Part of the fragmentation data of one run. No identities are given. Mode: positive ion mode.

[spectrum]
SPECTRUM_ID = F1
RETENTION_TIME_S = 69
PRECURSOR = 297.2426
#Mass  RelativeIntensity
57.074  5
149.024  100
150.026  100
196.112  8
196.146  6
205.084  7
206.092  12
210.162  6
279.232  20
280.165  47

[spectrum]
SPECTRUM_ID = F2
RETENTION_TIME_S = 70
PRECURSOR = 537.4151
#Mass  RelativeIntensity
394.087  18
405.301  11
477.287  14
484.387  14
501.397  22
502.397  24
519.398  43
520.237  62
520.413  30
537.410  100

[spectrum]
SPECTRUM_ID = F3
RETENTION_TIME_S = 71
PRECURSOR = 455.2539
#Mass  RelativeIntensity
59.063  43
119.085  15
367.354  2
391.356  4
397.199  4
401.333  6
437.364  3
455.255  100

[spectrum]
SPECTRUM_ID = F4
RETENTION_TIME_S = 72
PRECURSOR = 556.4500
#Mass  RelativeIntensity
177.113  8
184.072  7
371.225  34
391.340  12
467.387  9
485.390  8
485.420  7
503.412  31
521.418  100
539.422  51

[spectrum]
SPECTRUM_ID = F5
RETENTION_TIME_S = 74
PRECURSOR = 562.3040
#Mass  RelativeIntensity
184.069  6
323.966  5
395.094  9
452.172  37
465.381  59
479.251  6
482.391  15
482.414  41
545.280  17
562.297  100

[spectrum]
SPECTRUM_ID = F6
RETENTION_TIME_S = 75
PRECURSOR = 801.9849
#Mass  RelativeIntensity
483.247  23
520.343  6
542.322  100
801.986  25

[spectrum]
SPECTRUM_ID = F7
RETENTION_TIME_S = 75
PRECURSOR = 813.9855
#Mass  RelativeIntensity
483.252  23
507.248  15
542.319  100
543.328  6
544.330  5
566.318  51
813.984  25

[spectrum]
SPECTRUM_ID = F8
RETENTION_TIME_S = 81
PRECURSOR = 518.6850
#Mass  RelativeIntensity
86.095  6
88.114  9
146.982  24
257.246  6
313.276  55
455.180  6
456.198  6
459.250  100
464.356  6
500.372  5

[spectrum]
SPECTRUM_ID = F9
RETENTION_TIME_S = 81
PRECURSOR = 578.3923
#Mass  RelativeIntensity
184.074  12
502.330  8
520.341  100
578.394  13

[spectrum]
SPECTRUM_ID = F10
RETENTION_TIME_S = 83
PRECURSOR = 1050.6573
#Mass  RelativeIntensity
518.318  4
520.342  9
521.346  6
542.320  15
543.325  4
544.329  2
1037.647  3
1038.657  4
1039.667  7
1050.650  100

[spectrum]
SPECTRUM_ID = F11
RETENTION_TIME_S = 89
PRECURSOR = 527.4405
#Mass  RelativeIntensity
59.062  18
104.107  7
113.095  5
184.072  14
424.244  4
455.187  6
478.335  4
497.768  4
510.322  24
527.440  100

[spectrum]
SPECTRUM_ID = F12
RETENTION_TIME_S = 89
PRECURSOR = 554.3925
#Mass  RelativeIntensity
184.073  18
478.329  8
496.340  100
554.394  13

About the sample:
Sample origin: Homo sapiens
This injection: method: reversed-phase LC-MS, positive mode, QTOF; treatment: rest; material: plasma; clinical group: healthy control
Dataset: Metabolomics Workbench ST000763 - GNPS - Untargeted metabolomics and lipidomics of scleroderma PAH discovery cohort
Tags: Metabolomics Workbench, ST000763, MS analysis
